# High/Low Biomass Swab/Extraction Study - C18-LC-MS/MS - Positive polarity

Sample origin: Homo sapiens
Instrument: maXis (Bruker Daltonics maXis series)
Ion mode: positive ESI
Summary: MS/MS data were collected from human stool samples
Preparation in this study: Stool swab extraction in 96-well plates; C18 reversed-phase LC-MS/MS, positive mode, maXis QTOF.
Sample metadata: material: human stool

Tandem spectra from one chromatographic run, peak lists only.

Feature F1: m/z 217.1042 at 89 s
m/z: 217.106 183.099 157.084 105.040 165.104 172.074 177.089 166.077 179.002 94.071 135.078 109.071 118.041 181.048 201.117 93.071 143.070 183.069 125.092 198.081 148.977 158.086 211.908 141.090 127.080 199.093 183.003 194.940
Abund: 100 34 27 21 21 21 20 19 19 18 18 17 17 17 17 17 17 16 16 15 14 14 14 14 14 14 12 12

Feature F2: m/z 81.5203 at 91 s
m/z: 79.020
Abund: 100

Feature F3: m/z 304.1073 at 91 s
m/z: 245.068 199.061 285.107 217.076 263.081 199.176 285.050 173.994 220.136 285.278 130.087 186.074 235.087 200.070 166.074 173.048 227.072 137.060 223.057 234.033 246.067 186.052 229.044 188.013 224.065 250.041 169.021 205.098
Abund: 100 67 36 35 32 31 30 28 25 25 24 24 24 23 23 23 23 22 22 22 21 21 20 20 20 19 18 18

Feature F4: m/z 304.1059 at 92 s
m/z: 217.075 245.072 263.082 137.060 235.093 181.050 246.108 182.055 145.110 265.022 219.064 244.109 284.057 203.089 126.089 160.062 222.078 183.046 171.082 113.132 223.105 273.100 130.049 262.037 264.085 227.057 113.060 193.079
Abund: 100 97 80 75 70 64 57 56 53 53 53 53 52 51 50 48 48 47 45 44 44 44 42 42 42 42 41 41

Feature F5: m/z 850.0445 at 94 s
m/z: 807.996 850.040 245.983 809.005 451.966 268.940 730.539 804.135 655.993 551.114 508.001 391.158 450.117 385.918 400.882 610.008 663.093 281.133 500.981 299.926 368.073 506.984 543.942 453.002 627.520 172.043 183.097 280.263
Abund: 100 39 38 37 34 33 33 30 29 27 27 26 26 25 25 25 25 25 25 24 24 24 24 23 23 23 23 23

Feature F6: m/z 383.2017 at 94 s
m/z: 225.109 223.093 183.097 161.060 228.107 305.143 280.130 243.126 298.109 313.204 238.084 225.083 330.144 222.072 301.145 304.143 289.102 295.199 266.056 184.118 221.087 327.088 346.123 141.051 199.064 205.087 241.106 252.183
Abund: 100 95 90 38 24 22 22 20 19 19 19 19 19 18 18 18 18 18 17 17 17 17 17 17 17 17 17 17

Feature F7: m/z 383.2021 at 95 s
m/z: 223.094 183.100 225.108 224.100 222.072 216.110 223.056 244.047 236.036 181.083 273.088 180.043 303.956 301.062 335.068 171.077 125.100 168.866 223.032 205.047 225.022 290.985 205.084 154.082 297.224 204.982 295.199 308.137
Abund: 100 84 81 29 26 22 19 18 18 18 17 16 16 16 16 15 15 15 15 14 14 14 14 13 13 13 13 13

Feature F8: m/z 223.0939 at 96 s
m/z: 223.094 192.105 197.022 143.111 171.090 181.085 143.015 117.078 180.075 184.116 221.004 109.023 77.034 195.977 183.107 119.083 180.086 198.134 81.968 198.874 167.991 136.071 137.077 133.084 193.004 115.073 221.028 195.054
Abund: 100 26 25 25 24 23 22 21 21 21 21 21 20 20 19 19 19 18 18 18 16 16 15 14 14 13 13 11

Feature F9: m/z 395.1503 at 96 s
m/z: 233.075 199.064 183.101 359.171 235.054 181.049 245.071 218.082 233.103 253.052 219.084 213.067 157.155 234.082 323.163 249.102 395.145 253.075 316.135 251.083 341.164 342.118 377.172 378.165 280.083 223.042 271.984 375.125
Abund: 100 97 87 74 66 65 63 59 50 42 41 39 38 38 38 35 35 34 34 34 34 33 33 33 30 30 29 29

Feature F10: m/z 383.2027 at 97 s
m/z: 223.093 183.098 225.109 224.096 226.110 207.092 197.027 75.062 220.121 265.006 184.106 225.043 367.108 222.083 173.080 220.957 167.065 331.216 369.027 114.092 185.085 185.115 302.132 346.156 121.100 200.087 221.075 350.135
Abund: 100 89 47 25 22 21 19 18 18 18 17 17 17 16 16 16 15 15 15 15 15 15 15 15 15 15 15 15

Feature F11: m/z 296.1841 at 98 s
m/z: 183.099 180.093 268.119 179.071 184.084 228.083 142.080 275.052 287.047 95.090 228.909 219.099 143.104 165.163 171.100 136.085 223.007 239.014 274.923 277.094 201.148 217.073 239.245 251.070 263.210 144.976 191.037 207.065
Abund: 100 56 39 38 35 35 34 32 32 32 31 31 30 30 30 27 26 26 26 25 25 24 24 24 24 24 24 24

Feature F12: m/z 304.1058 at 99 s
m/z: 245.069 227.056 263.084 181.058 199.168 217.076 246.105 211.032 222.078 228.113 186.112 137.058 261.047 204.083 122.039 220.021 160.070 185.072 213.038 214.046 215.062 267.124 183.100 193.057 138.062 143.109 212.052 247.051
Abund: 100 61 60 47 43 41 40 36 36 34 33 33 33 32 31 31 30 30 30 30 30 30 29 29 29 29 29 29

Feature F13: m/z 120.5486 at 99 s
m/z: 118.047 100.038 114.979 119.048
Abund: 100 80 76 62

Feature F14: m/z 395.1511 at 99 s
m/z: 233.076 199.063 395.155 183.100 253.051 181.057 359.171 217.075 306.088 233.034 195.076 187.035 97.027 210.082 225.108 225.033 313.116 345.225 316.110 97.097 204.987 99.080 378.301 379.125 392.413 131.087 218.085 379.067
Abund: 100 58 49 37 36 30 30 29 24 23 23 23 22 21 21 21 21 21 20 19 19 19 19 19 19 18 18 18

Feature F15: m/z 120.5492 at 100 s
m/z: 118.047 102.975 96.995 88.005 104.049 109.043 83.083 97.991 117.037 85.989
Abund: 100 64 58 38 37 37 32 19 19 12

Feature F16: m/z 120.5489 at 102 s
m/z: 93.027 82.024 109.040 118.048 97.026 85.013 97.993 103.062 101.960 106.029
Abund: 100 98 89 75 54 51 49 48 45 23

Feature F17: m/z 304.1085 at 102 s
m/z: 263.077 199.064 263.126 181.051 267.059 181.096 183.052 227.059 146.000 112.092 100.991 165.093 173.082 301.093 286.102 161.080 137.063 143.103 282.886 139.084 194.072 286.145 184.075 199.115 215.103 193.010 228.082 217.072
Abund: 100 77 72 72 64 61 61 61 55 50 50 50 46 46 46 44 43 43 43 42 42 42 41 41 41 40 40 39

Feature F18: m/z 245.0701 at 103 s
m/z: 199.066 181.052 149.101 193.035 187.079 120.952 164.117 212.072 118.048 203.101 215.100 111.044 199.096 171.079 215.065 143.053 100.112 125.093 127.001 109.002 151.076 213.116 227.126 179.119 113.054 227.090 213.052 235.084
Abund: 100 81 71 68 67 66 66 66 65 65 64 63 57 56 54 52 51 51 50 48 48 48 48 47 45 45 43 43

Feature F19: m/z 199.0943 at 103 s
m/z: 180.090 181.087 171.085 178.072 162.084 123.084 179.082 110.011 140.056 161.068 170.085 121.024 131.167 95.072 97.099 101.097 115.981 178.053 191.059 163.073 174.960 157.105 164.074 167.103 159.060 83.049 126.044 192.066
Abund: 100 84 82 77 69 68 62 56 54 54 53 52 52 51 51 51 51 51 48 48 46 45 45 45 44 43 42 42

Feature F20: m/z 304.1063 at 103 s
m/z: 199.061 245.070 137.061 263.079 171.137 135.045 143.120 215.059 201.154 141.092 181.082 236.097 85.099 281.076 203.056 209.064 216.099 212.116 146.034 114.098 191.062 153.065 228.996 257.053 98.975 178.080 217.080 221.010
Abund: 100 89 80 76 44 41 39 39 39 38 38 38 37 37 36 36 36 36 34 33 33 32 32 32 31 31 30 30

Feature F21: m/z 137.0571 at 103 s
m/z: 114.972 119.970 97.990
Abund: 100 62 59

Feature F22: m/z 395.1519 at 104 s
m/z: 235.039 223.091 217.075 211.058 233.080 145.017 253.048 190.068 331.191 240.036 189.050 179.087 176.130 277.117 194.077 238.056 342.173 255.049 187.003 197.016 220.951 373.187 181.077 219.072 332.163 199.063 237.045 219.052
Abund: 100 85 73 69 66 64 63 60 56 56 54 53 52 52 50 50 50 49 48 48 48 48 47 47 47 46 46 45

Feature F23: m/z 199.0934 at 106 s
m/z: 179.082 199.093 180.087 141.091 156.064 171.087 111.117 126.042 96.056 182.084 155.108 158.975 181.089 119.046 191.084 170.080 165.084 137.100 153.087 138.059 121.107 136.085 147.873 156.028 162.078 155.046 113.102 178.077
Abund: 100 72 69 56 48 48 47 44 42 42 40 39 39 39 38 37 36 35 35 34 33 33 33 32 32 32 30 30

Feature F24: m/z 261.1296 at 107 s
m/z: 261.130 143.105 245.073 199.056 91.028 180.046 192.066 244.063 125.102 139.046 171.085 179.087 202.049 130.046 217.083 240.156 180.086 186.069 191.062 93.069 152.102 165.088 243.121 219.081 185.085 127.042 111.042 251.086
Abund: 100 36 22 14 11 11 11 11 10 10 10 10 10 10 10 9 9 9 9 9 9 9 9 9 8 8 8 8

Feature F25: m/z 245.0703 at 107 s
m/z: 199.063 245.072 187.103 181.053 184.107 155.072 175.110 227.021 124.988 183.103 107.087 157.084 227.072 186.077 229.111 197.052 187.076 200.058 181.088 197.083 198.084 133.100 139.041 143.101 163.064 201.097 240.054 181.021
Abund: 100 99 62 57 54 52 52 48 48 48 47 47 45 45 45 43 42 42 41 41 41 40 40 40 39 38 38 38

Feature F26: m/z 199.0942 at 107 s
m/z: 179.080 171.090 181.089 168.097 137.065 191.084 156.963 199.093 106.033 176.978 110.032 189.077 136.087 141.084 85.066 125.094 170.077 96.083 183.062 177.004 154.087 170.975 177.025 93.084 97.066 123.083 191.144 91.054
Abund: 100 95 74 65 60 60 58 58 55 55 53 51 50 50 50 50 49 48 48 47 46 46 46 44 44 44 44 43

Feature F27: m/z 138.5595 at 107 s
m/z: 95.086 127.035 126.045 125.033 111.081 91.026 88.020 124.053 117.037 100.042 129.039 93.067 97.992 136.052 121.970 129.976 121.063 107.010 124.988 88.001
Abund: 100 94 89 85 83 81 79 79 78 76 75 72 72 71 58 56 54 46 42 12

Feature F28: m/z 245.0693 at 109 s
m/z: 245.066 217.075 181.054 199.067 169.092 96.997 190.023 210.100 182.055 226.117 236.097 113.062 237.109 107.080 99.038 165.099 166.082 189.105 213.081 173.080 214.098 109.100 149.993 176.053 109.062 111.046 95.082 186.077
Abund: 100 67 58 53 47 41 41 40 39 38 38 35 35 35 34 34 34 34 34 33 33 33 32 32 32 31 30 30

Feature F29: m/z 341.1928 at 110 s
m/z: 183.100 181.084 163.077 184.103 182.082 174.981 105.032 185.115 222.052 118.953 311.124 147.073 200.081 199.095 285.070 185.050 330.755 260.141 141.091 199.002 183.030 261.098 265.064 153.050 321.128 321.231 187.062 277.110
Abund: 100 52 18 11 11 9 9 7 7 6 6 6 6 6 6 6 6 5 5 5 5 5 5 5 5 5 5 5

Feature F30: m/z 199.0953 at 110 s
m/z: 199.094 179.039 158.005 141.091 181.086 183.101 179.079 143.108 91.031 99.046 162.076 111.079 165.048 170.071 95.086 113.024 180.090 134.049 140.043 171.087 196.021 191.084 148.061 169.071 181.118 95.057 104.996 86.061
Abund: 100 66 60 59 53 49 47 45 44 42 37 37 37 37 35 35 35 34 34 34 33 32 32 31 31 29 29 29

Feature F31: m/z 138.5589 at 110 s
m/z: 83.052 95.048 111.121 116.969 109.027 135.024 97.993 117.039 102.968 128.036 121.971 107.014 97.065 123.844 124.957 78.963 79.101 108.031
Abund: 100 99 94 87 82 77 74 73 72 72 64 62 60 58 56 47 35 15

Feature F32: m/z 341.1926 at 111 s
m/z: 183.101 181.083 163.076 182.089 184.105 339.154 195.045 128.068 164.018 245.139 197.075 260.119 229.002 204.049 323.126 105.036 124.006 328.153 213.113 219.119 89.060 145.017 268.086 181.050 203.073 331.109 185.865 234.730
Abund: 100 47 18 14 8 8 8 7 7 7 7 7 6 6 6 6 6 6 6 6 6 6 6 6 6 5 5 5

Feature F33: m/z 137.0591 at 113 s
m/z: 137.058 117.018 84.044 128.025 81.071 95.082 133.102 109.062 99.082 109.098 115.851
Abund: 100 45 44 41 39 36 35 32 30 26 21

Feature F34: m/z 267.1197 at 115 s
m/z: 143.107 180.093 205.081 213.110 267.122 187.078 97.068 249.028 209.080 249.078 199.081 220.124 233.043 183.101 215.036 109.102 229.045 207.059 138.066 215.077 223.090 227.078 186.036 177.089 202.988 173.135 215.058 231.057
Abund: 100 96 96 95 89 87 85 85 84 82 81 79 77 73 73 72 72 71 67 67 67 67 65 62 61 60 60 60

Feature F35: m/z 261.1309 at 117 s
m/z: 261.132 225.110 121.106 243.163 211.162 183.068 196.066 169.026 180.094 242.079 225.151 214.141 174.818 101.065 203.084 216.081 207.103 199.059 165.064 93.073 158.021 163.108 195.076 140.044 144.105 165.087 164.082 258.033
Abund: 100 6 5 5 4 4 4 4 4 4 4 4 4 4 4 4 3 3 3 3 3 3 3 3 3 3 3 3

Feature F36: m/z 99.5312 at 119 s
m/z: 97.029 81.071 79.016
Abund: 100 84 31

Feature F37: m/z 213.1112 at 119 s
m/z: 213.109 130.086 169.086 107.087 143.995 125.983 194.055 95.085 145.018 180.115 137.098 196.110 167.111 140.043 105.070 168.048 201.038 133.111 125.094 197.077 131.926 182.973 195.102 152.964 137.063 153.089 154.097 195.062
Abund: 100 87 83 80 80 69 64 62 60 57 55 55 55 54 51 51 51 50 50 50 49 49 49 48 47 47 47 47

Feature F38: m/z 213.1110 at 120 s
m/z: 213.110 195.102 177.089 99.044 95.088 125.099 192.074 175.057 206.119 95.048 172.056 106.038 126.004 151.086 183.025 191.089 167.102 109.100 113.958 121.100 171.087 201.047 137.060 194.050 97.029 125.984 135.041 149.102
Abund: 100 89 72 69 58 52 45 43 43 43 43 41 41 41 40 40 39 39 38 38 38 38 37 37 36 36 36 34

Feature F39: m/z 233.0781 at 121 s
m/z: 233.076 172.095 193.079 99.080 173.103 175.039 85.066 160.045 207.060 159.038 125.997 205.036 87.043 211.939 221.072 224.071 109.096 127.109 130.087 214.064 222.081 157.090 111.081 193.217 181.056 197.117 211.066 109.063
Abund: 100 60 33 28 28 26 25 25 25 25 24 24 24 24 23 23 23 23 23 22 22 21 21 21 20 20 20 19

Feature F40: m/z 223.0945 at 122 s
m/z: 223.095 183.102 164.078 213.074 105.033 195.073 216.102 178.088 121.064 199.070 179.092 183.992 99.044 135.091 220.074 89.062 151.101 167.072 85.954 174.070 179.151 182.017 81.065 207.102 184.072 188.820 111.042 201.058
Abund: 100 9 8 6 6 6 4 4 4 4 4 4 4 4 4 4 4 4 3 3 3 3 3 3 3 3 3 3

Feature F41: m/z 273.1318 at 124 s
m/z: 273.133 216.883 231.101 188.101 234.182 195.112 211.008 147.076 252.114 157.088 256.142 202.144 98.059 201.128 214.075 232.103 207.099 189.143 239.094 239.125 226.111 123.119 211.127 213.119 143.111 239.023 155.066 265.187
Abund: 100 27 24 23 23 22 22 22 22 21 21 21 20 20 20 20 20 20 19 19 19 19 19 19 19 18 18 18

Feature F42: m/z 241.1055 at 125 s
m/z: 149.099 207.141 181.086 218.053 241.103 229.129 189.077 98.977 77.109 180.994 143.096 173.035 128.077 147.082 122.074 162.000 231.143 171.001 133.088 155.031 209.881 153.087 211.020 211.125 184.129 202.049 135.078 219.061
Abund: 100 88 78 76 73 61 60 57 54 54 51 51 50 49 48 48 48 47 47 47 47 46 46 46 45 45 44 44

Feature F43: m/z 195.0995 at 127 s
m/z: 195.100 155.116 138.065 172.074 166.079 86.952 93.069 113.056 155.071 173.077 117.082 167.103 128.016 175.076 130.042 89.060 151.076 131.000 149.091 177.015 113.964 186.117 133.068 171.993 172.108 177.091 82.022 153.084
Abund: 100 38 34 32 31 30 30 30 30 30 28 28 27 27 25 25 25 24 24 24 23 22 22 22 22 22 20 20

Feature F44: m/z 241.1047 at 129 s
m/z: 241.108 183.097 225.148 99.046 207.136 181.124 165.130 97.027 220.995 164.074 189.036 159.085 201.058 165.089 195.065 151.079 109.066 121.041 153.090 167.106 183.060 222.046 223.131 127.077 171.108 171.129 210.065 132.047
Abund: 100 74 71 67 58 43 41 38 38 37 37 36 36 35 35 34 34 34 34 34 34 34 33 32 32 32 32 32

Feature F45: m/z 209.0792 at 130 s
m/z: 209.080 149.058 151.076 131.089 180.091 140.049 123.044 153.082 115.096 201.032 133.063 152.176 178.114 97.070 188.053 99.040 119.091 150.069 163.102 97.991 175.097 157.103 135.082 190.150 113.056 136.073 149.115 160.009
Abund: 100 66 39 34 33 32 31 31 31 30 28 28 28 28 28 26 26 26 25 25 24 24 23 23 22 22 22 22

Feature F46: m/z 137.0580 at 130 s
m/z: 137.058 120.041 95.086 91.056 99.003 122.034 111.079 114.968
Abund: 100 38 35 29 28 22 19 7

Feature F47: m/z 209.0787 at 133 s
m/z: 209.080 149.063 192.091 200.070 127.077 197.061 201.081 125.096 158.026 187.083 197.091 198.075 151.074 175.077 190.126 145.067 177.054 167.076 169.075 110.991 141.114 178.061 195.009 152.082 96.042 115.073 125.982 181.090
Abund: 100 32 22 22 19 19 18 18 18 18 18 18 18 17 17 17 16 16 16 16 16 16 16 15 15 15 15 15

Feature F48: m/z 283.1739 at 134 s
m/z: 283.173 133.086 89.059 225.110 177.112 267.164 161.100 212.070 219.108 216.061 192.066 261.062 151.035 197.083 241.016 265.197 123.040 207.079 209.082 223.093 186.104 166.082 214.028 221.042 99.042 101.059 153.100 205.161
Abund: 100 66 63 31 27 22 20 17 17 17 16 16 16 16 16 16 15 15 15 15 15 14 14 14 14 14 14 14

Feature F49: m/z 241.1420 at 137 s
m/z: 241.141 207.136 165.092 167.104 153.095 223.132 225.151 208.088 110.072 230.081 100.088 179.113 109.033 223.104 137.103 196.085 161.129 230.890 193.128 101.064 99.041 205.121 143.109 181.088 217.040 111.083 177.049 177.099
Abund: 100 36 26 23 23 23 22 18 17 17 16 16 16 16 15 14 14 14 14 14 14 13 13 13 13 12 12 12

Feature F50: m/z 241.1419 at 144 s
m/z: 241.140 223.132 99.042 153.091 221.069 165.092 183.104 223.101 181.126 225.152 207.138 161.096 231.113 100.014 178.815 220.101 133.100 177.094 123.077 139.109 182.087 213.099 137.030 160.118 168.073 117.073 98.979 127.037
Abund: 100 43 36 29 23 22 22 20 18 18 18 17 16 14 14 14 13 13 13 13 13 13 12 12 12 12 12 12

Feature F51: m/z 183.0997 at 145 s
m/z: 183.100 141.959 95.086 165.095 99.082 150.066 159.970 119.086 153.057 164.065 97.965 181.077 143.058 138.056 142.044 164.086 167.074 163.059 163.072 168.079 165.127 126.033 141.940 160.989 116.037 121.109 151.040 166.096
Abund: 100 28 25 23 23 22 22 20 20 20 19 18 18 17 17 17 16 16 16 16 16 15 15 15 15 14 14 14
